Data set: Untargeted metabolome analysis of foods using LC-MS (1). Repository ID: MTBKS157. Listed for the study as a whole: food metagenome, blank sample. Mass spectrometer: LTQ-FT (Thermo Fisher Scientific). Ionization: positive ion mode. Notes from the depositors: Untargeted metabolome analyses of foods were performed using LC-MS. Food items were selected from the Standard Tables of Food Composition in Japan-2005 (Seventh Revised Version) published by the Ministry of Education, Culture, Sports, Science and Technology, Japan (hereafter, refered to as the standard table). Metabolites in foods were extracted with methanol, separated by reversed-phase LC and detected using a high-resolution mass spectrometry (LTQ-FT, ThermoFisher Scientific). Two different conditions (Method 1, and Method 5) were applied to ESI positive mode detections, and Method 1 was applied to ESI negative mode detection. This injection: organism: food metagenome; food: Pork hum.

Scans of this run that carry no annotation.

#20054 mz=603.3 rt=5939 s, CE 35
| m/z | rel. int. |
|---|---|
| 585.3 | 999 |
| 269.4 | 739 |
| 287.3 | 477 |
| 441.2 | 271 |
| 361.4 | 246 |
| 317.1 | 119 |
| 489.9 | 104 |
| 236.0 | 90 |
| 536.2 | 87 |
| 521.1 | 78 |
| 420.3 | 68 |
| 517.6 | 68 |
| 253.2 | 65 |
| 586.3 | 61 |
| 311.3 | 61 |
| 335.2 | 58 |
| 509.3 | 53 |
| 527.5 | 51 |
| 188.9 | 45 |
| 407.2 | 44 |
| 483.5 | 43 |
| 569.6 | 41 |
| 435.1 | 40 |

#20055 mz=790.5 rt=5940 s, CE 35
| m/z | rel. int. |
|---|---|
| 773.4 | 999 |
| 755.1 | 466 |
| 633.4 | 314 |
| 655.6 | 280 |
| 774.5 | 256 |
| 772.4 | 225 |
| 614.5 | 152 |
| 654.5 | 147 |
| 632.5 | 97 |
| 615.6 | 82 |
| 673.7 | 80 |
| 672.3 | 48 |
| 755.8 | 43 |
| 563.7 | 43 |
| 540.5 | 42 |

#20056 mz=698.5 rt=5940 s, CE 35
| m/z | rel. int. |
|---|---|
| 683.3 | 999 |
| 614.6 | 860 |
| 518.1 | 658 |
| 573.4 | 590 |
| 666.0 | 436 |
| 529.3 | 400 |
| 261.8 | 396 |
| 631.5 | 312 |
| 582.8 | 299 |
| 615.6 | 283 |
| 639.1 | 264 |
| 420.8 | 216 |
| 582.1 | 200 |
| 654.1 | 200 |
| 425.4 | 193 |
| 317.4 | 162 |
| 545.3 | 162 |
| 601.7 | 127 |
| 642.9 | 124 |
| 390.3 | 101 |
| 650.6 | 101 |

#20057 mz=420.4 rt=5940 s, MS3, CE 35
| m/z | rel. int. |
|---|---|
| 266.3 | 999 |
| 267.4 | 82 |

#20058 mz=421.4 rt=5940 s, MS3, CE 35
| m/z | rel. int. |
|---|---|
| 267.4 | 999 |
| 266.2 | 146 |

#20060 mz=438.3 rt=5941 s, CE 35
| m/z | rel. int. |
|---|---|
| 420.3 | 999 |
| 421.3 | 619 |
| 284.3 | 296 |
| 285.3 | 132 |

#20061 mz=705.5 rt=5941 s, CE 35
| m/z | rel. int. |
|---|---|
| 353.3 | 999 |
| 409.5 | 884 |
| 687.6 | 808 |
| 575.6 | 414 |
| 547.5 | 227 |
| 564.1 | 214 |
| 376.4 | 171 |
| 393.3 | 168 |
| 605.6 | 134 |
| 335.4 | 123 |
| 351.9 | 121 |
| 319.2 | 112 |
| 595.7 | 110 |
| 660.3 | 101 |
| 336.3 | 101 |
| 686.5 | 83 |
| 579.6 | 76 |
| 565.8 | 71 |
| 617.8 | 67 |
| 375.5 | 58 |
| 557.6 | 55 |
| 391.4 | 55 |
| 594.6 | 49 |
| 629.7 | 40 |

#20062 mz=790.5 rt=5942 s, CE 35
| m/z | rel. int. |
|---|---|
| 773.5 | 999 |
| 755.5 | 719 |
| 655.6 | 259 |
| 772.8 | 237 |
| 774.3 | 221 |
| 633.4 | 180 |
| 614.3 | 175 |
| 672.1 | 151 |
| 654.6 | 124 |
| 632.6 | 96 |
| 589.2 | 91 |
| 615.6 | 78 |
| 328.4 | 63 |
| 415.3 | 61 |
| 754.6 | 57 |
| 708.2 | 55 |
| 491.4 | 51 |
| 673.3 | 51 |
| 754.0 | 50 |
| 717.1 | 50 |
| 591.5 | 50 |
| 739.1 | 46 |
| 774.9 | 41 |
| 595.7 | 40 |

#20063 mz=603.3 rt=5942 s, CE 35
| m/z | rel. int. |
|---|---|
| 585.3 | 999 |
| 361.5 | 567 |
| 287.3 | 430 |
| 269.2 | 386 |
| 553.5 | 127 |
| 586.4 | 124 |
| 339.5 | 113 |
| 455.1 | 111 |
| 437.4 | 110 |
| 509.6 | 110 |
| 417.5 | 102 |
| 310.2 | 101 |
| 559.4 | 87 |
| 317.0 | 74 |
| 431.0 | 74 |
| 479.0 | 55 |
| 535.0 | 55 |
| 281.1 | 54 |
| 467.0 | 43 |
| 299.3 | 40 |

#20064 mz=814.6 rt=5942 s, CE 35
| m/z | rel. int. |
|---|---|
| 796.6 | 999 |
| 754.5 | 846 |
| 592.3 | 405 |
| 780.4 | 390 |
| 284.2 | 134 |
| 459.4 | 127 |
| 308.9 | 96 |
| 653.5 | 96 |
| 802.5 | 96 |

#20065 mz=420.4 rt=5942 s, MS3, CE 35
| m/z | rel. int. |
|---|---|
| 266.3 | 999 |
| 267.5 | 54 |

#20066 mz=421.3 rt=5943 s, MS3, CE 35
| m/z | rel. int. |
|---|---|
| 267.3 | 999 |
| 266.5 | 243 |

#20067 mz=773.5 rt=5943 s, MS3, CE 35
| m/z | rel. int. |
|---|---|
| 586.5 | 999 |
| 583.5 | 802 |
| 631.8 | 678 |
| 755.7 | 331 |

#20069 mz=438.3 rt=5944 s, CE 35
| m/z | rel. int. |
|---|---|
| 420.3 | 999 |
| 421.4 | 902 |
| 284.3 | 231 |
| 285.4 | 221 |

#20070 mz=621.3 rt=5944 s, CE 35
| m/z | rel. int. |
|---|---|
| 603.1 | 999 |
| 361.2 | 389 |
| 546.2 | 327 |
| 458.8 | 303 |
| 442.0 | 276 |
| 517.4 | 270 |
| 576.1 | 216 |
| 522.8 | 205 |
| 565.4 | 148 |
| 374.5 | 144 |
| 568.4 | 137 |
| 473.3 | 130 |
| 355.1 | 113 |
| 575.5 | 107 |
| 585.2 | 103 |
| 353.4 | 102 |
| 480.5 | 102 |
| 335.1 | 85 |
| 506.9 | 77 |
| 572.8 | 75 |
| 548.4 | 72 |
| 240.7 | 72 |
| 586.1 | 72 |
| 317.2 | 71 |
| 431.0 | 59 |
| 439.5 | 53 |

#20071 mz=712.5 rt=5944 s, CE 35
| m/z | rel. int. |
|---|---|
| 545.4 | 999 |
| 627.8 | 608 |
| 645.3 | 491 |
| 505.4 | 485 |
| 609.3 | 415 |
| 423.3 | 290 |
| 704.0 | 287 |
| 523.3 | 235 |
| 277.2 | 204 |
| 429.6 | 179 |
| 311.2 | 166 |
| 563.1 | 163 |
| 537.0 | 160 |
| 346.5 | 157 |
| 281.1 | 150 |
| 413.7 | 137 |
| 463.3 | 133 |
| 400.3 | 132 |
| 501.8 | 131 |
| 383.1 | 122 |
| 443.2 | 120 |
| 417.0 | 113 |
| 367.4 | 113 |
| 680.2 | 103 |
| 694.2 | 102 |
| 349.3 | 97 |
| 351.4 | 96 |
| 587.4 | 94 |
| 566.5 | 93 |
| 339.8 | 92 |
| 233.3 | 79 |
| 712.7 | 76 |
| 399.4 | 74 |
| 270.4 | 73 |
| 592.4 | 70 |
| 295.4 | 68 |

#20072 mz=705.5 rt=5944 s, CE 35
| m/z | rel. int. |
|---|---|
| 409.5 | 999 |
| 688.0 | 437 |
| 353.2 | 410 |
| 689.3 | 352 |
| 578.8 | 312 |
| 653.2 | 288 |
| 549.5 | 286 |
| 607.3 | 282 |
| 588.5 | 223 |
| 354.3 | 209 |
| 337.7 | 204 |
| 661.0 | 195 |
| 319.3 | 183 |
| 671.8 | 159 |
| 375.3 | 114 |
| 671.0 | 110 |
| 391.4 | 91 |
| 621.7 | 79 |
| 465.6 | 76 |
| 493.4 | 74 |
| 648.8 | 65 |
| 576.7 | 63 |
| 264.1 | 60 |
| 646.4 | 41 |
| 313.0 | 40 |

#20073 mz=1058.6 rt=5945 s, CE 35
| m/z | rel. int. |
|---|---|
| 727.7 | 999 |
| 461.1 | 651 |

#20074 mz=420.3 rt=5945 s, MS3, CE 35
| m/z | rel. int. |
|---|---|
| 266.4 | 999 |

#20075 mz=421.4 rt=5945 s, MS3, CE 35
| m/z | rel. int. |
|---|---|
| 267.4 | 999 |
| 266.4 | 141 |

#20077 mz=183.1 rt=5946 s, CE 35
| m/z | rel. int. |
|---|---|
| 164.9 | 999 |
| 146.9 | 509 |
| 128.9 | 90 |

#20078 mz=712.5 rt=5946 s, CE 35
| m/z | rel. int. |
|---|---|
| 545.6 | 999 |
| 505.5 | 504 |
| 423.5 | 348 |
| 645.5 | 336 |
| 627.7 | 290 |
| 351.5 | 199 |
| 547.5 | 192 |
| 383.5 | 181 |
| 563.4 | 143 |
| 609.6 | 133 |
| 644.4 | 128 |
| 527.1 | 101 |
| 437.7 | 97 |
| 627.0 | 91 |
| 333.3 | 87 |
| 587.8 | 86 |
| 229.1 | 84 |
| 605.6 | 76 |
| 693.5 | 75 |
| 389.5 | 74 |
| 275.3 | 71 |
| 367.3 | 68 |
| 663.0 | 65 |
| 430.4 | 64 |
| 567.3 | 63 |
| 369.2 | 61 |
| 562.6 | 60 |
| 379.3 | 59 |
| 665.6 | 57 |
| 583.5 | 57 |
| 277.5 | 56 |
| 571.7 | 55 |
| 561.6 | 55 |
| 694.5 | 55 |
| 614.6 | 54 |
| 527.9 | 53 |

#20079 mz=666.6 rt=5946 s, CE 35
| m/z | rel. int. |
|---|---|
| 557.6 | 999 |
| 610.3 | 755 |
| 620.4 | 503 |
| 335.0 | 458 |
| 648.5 | 445 |
| 609.2 | 440 |
| 643.8 | 304 |
| 624.8 | 249 |
| 581.9 | 245 |
| 606.3 | 222 |
| 283.5 | 198 |
| 630.3 | 172 |
| 330.7 | 166 |
| 554.5 | 161 |
| 386.0 | 157 |
| 635.3 | 149 |
| 469.7 | 129 |
| 623.4 | 129 |
| 512.6 | 125 |
| 438.5 | 87 |
| 564.4 | 85 |
| 617.4 | 82 |
| 486.5 | 77 |
| 361.2 | 71 |

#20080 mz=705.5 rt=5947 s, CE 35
| m/z | rel. int. |
|---|---|
| 353.2 | 999 |
| 409.3 | 825 |
| 688.6 | 437 |
| 687.6 | 429 |
| 337.4 | 416 |
| 354.4 | 373 |
| 605.7 | 165 |
| 375.4 | 164 |
| 577.5 | 147 |
| 575.5 | 136 |
| 319.4 | 133 |
| 547.4 | 131 |
| 579.6 | 124 |
| 595.1 | 96 |
| 395.6 | 87 |
| 636.5 | 71 |
| 649.4 | 69 |
| 392.4 | 68 |
| 639.2 | 64 |
| 631.6 | 61 |
| 393.5 | 60 |
| 621.6 | 58 |
| 611.5 | 55 |
| 464.9 | 53 |
| 565.2 | 51 |
| 705.5 | 46 |
| 563.7 | 46 |
| 229.2 | 44 |

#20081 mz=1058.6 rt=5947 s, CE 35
| m/z | rel. int. |
|---|---|
| 760.3 | 999 |
| 1041.6 | 956 |
| 449.1 | 933 |
| 987.7 | 841 |
| 1017.1 | 828 |
| 986.9 | 560 |
| 763.2 | 491 |

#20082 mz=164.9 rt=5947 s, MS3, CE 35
| m/z | rel. int. |
|---|---|
| 147.0 | 999 |
| 128.9 | 92 |

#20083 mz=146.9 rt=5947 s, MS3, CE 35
| m/z | rel. int. |
|---|---|
| 68.9 | 999 |
| 110.9 | 444 |
| 128.9 | 270 |

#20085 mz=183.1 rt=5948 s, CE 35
| m/z | rel. int. |
|---|---|
| 164.9 | 999 |
| 146.8 | 485 |
| 128.9 | 114 |

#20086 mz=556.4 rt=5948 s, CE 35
| m/z | rel. int. |
|---|---|
| 539.4 | 999 |
| 507.1 | 47 |

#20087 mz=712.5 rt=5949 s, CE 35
| m/z | rel. int. |
|---|---|
| 647.5 | 999 |
| 547.4 | 652 |
| 629.6 | 411 |
| 333.5 | 405 |
| 399.3 | 351 |
| 350.3 | 340 |
| 295.3 | 272 |
| 696.5 | 260 |
| 521.4 | 251 |
| 507.5 | 242 |
| 292.0 | 225 |
| 561.5 | 190 |
| 506.3 | 185 |
| 501.7 | 163 |
| 633.1 | 152 |
| 219.1 | 146 |
| 529.5 | 146 |
| 389.7 | 143 |
| 460.2 | 136 |
| 665.3 | 135 |
| 616.4 | 125 |
| 511.4 | 121 |
| 423.4 | 113 |
| 515.6 | 105 |
| 493.4 | 102 |
| 377.6 | 88 |
| 397.5 | 81 |
| 269.4 | 76 |
| 283.2 | 70 |
| 488.5 | 67 |
| 505.1 | 60 |
| 317.4 | 58 |
| 670.0 | 53 |
| 259.3 | 48 |

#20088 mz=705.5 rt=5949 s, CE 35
| m/z | rel. int. |
|---|---|
| 353.2 | 999 |
| 409.2 | 618 |
| 547.5 | 444 |
| 354.4 | 394 |
| 410.1 | 361 |
| 688.3 | 321 |
| 575.4 | 308 |
| 579.7 | 273 |
| 335.5 | 247 |
| 375.3 | 205 |
| 629.5 | 183 |
| 557.6 | 121 |
| 389.5 | 118 |
| 355.4 | 118 |
| 631.4 | 113 |
| 611.7 | 113 |
| 625.7 | 113 |
| 393.6 | 111 |
| 671.2 | 103 |
| 392.5 | 89 |
| 261.0 | 88 |
| 480.7 | 66 |
| 607.6 | 65 |
| 639.4 | 63 |
| 549.1 | 58 |
| 587.5 | 56 |
| 337.3 | 54 |
| 318.9 | 41 |
| 705.7 | 41 |

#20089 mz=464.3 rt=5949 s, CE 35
| m/z | rel. int. |
|---|---|
| 446.5 | 999 |
| 310.5 | 228 |
| 416.1 | 77 |

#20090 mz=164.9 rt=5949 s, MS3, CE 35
| m/z | rel. int. |
|---|---|
| 147.1 | 999 |
| 129.1 | 57 |
| 83.0 | 45 |

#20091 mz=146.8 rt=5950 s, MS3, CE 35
| m/z | rel. int. |
|---|---|
| 69.0 | 999 |
| 100.7 | 348 |
| 102.8 | 317 |
| 129.2 | 240 |
| 65.5 | 194 |

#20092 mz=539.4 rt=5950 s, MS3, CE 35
| m/z | rel. int. |
|---|---|
| 371.0 | 999 |
| 451.4 | 956 |
| 257.2 | 761 |
| 495.6 | 600 |
| 301.1 | 292 |
| 213.0 | 276 |
| 195.1 | 208 |
| 176.9 | 166 |
| 327.0 | 158 |
| 353.2 | 135 |
| 344.9 | 134 |
| 283.4 | 83 |
| 407.4 | 72 |
| 371.6 | 62 |

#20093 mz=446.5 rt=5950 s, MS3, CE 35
| m/z | rel. int. |
|---|---|
| 292.4 | 999 |

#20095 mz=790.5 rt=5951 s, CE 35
| m/z | rel. int. |
|---|---|
| 754.4 | 999 |
| 772.6 | 893 |
| 654.1 | 426 |
| 632.4 | 356 |
| 672.2 | 306 |
| 670.6 | 92 |
| 671.5 | 85 |
| 737.6 | 80 |
| 630.5 | 73 |
| 614.2 | 70 |
| 485.7 | 58 |
| 351.4 | 53 |
| 491.7 | 50 |
| 717.6 | 49 |
| 612.4 | 45 |

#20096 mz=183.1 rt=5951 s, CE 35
| m/z | rel. int. |
|---|---|
| 164.9 | 999 |
| 146.9 | 491 |
| 128.8 | 75 |

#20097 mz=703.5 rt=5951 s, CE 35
| m/z | rel. int. |
|---|---|
| 563.5 | 999 |
| 685.2 | 707 |
| 686.4 | 611 |
| 335.3 | 574 |
| 391.4 | 496 |
| 577.5 | 457 |
| 647.5 | 339 |
| 573.5 | 318 |
| 353.3 | 291 |
| 375.4 | 279 |
| 308.9 | 225 |
| 590.9 | 199 |
| 373.5 | 194 |
| 632.9 | 186 |
| 594.6 | 181 |
| 409.3 | 177 |
| 317.3 | 163 |
| 615.7 | 161 |
| 315.5 | 149 |
| 509.2 | 138 |
| 560.3 | 130 |
| 603.5 | 124 |
| 574.9 | 122 |
| 367.2 | 117 |
| 578.6 | 107 |
| 351.8 | 101 |
| 571.4 | 100 |
| 407.5 | 92 |
| 312.2 | 90 |
| 297.1 | 89 |
| 333.1 | 87 |
| 575.6 | 84 |
| 591.6 | 79 |
| 589.6 | 78 |
| 503.5 | 65 |
| 525.5 | 65 |

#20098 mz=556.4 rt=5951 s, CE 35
| m/z | rel. int. |
|---|---|
| 539.4 | 999 |
| 371.4 | 52 |
| 300.8 | 50 |
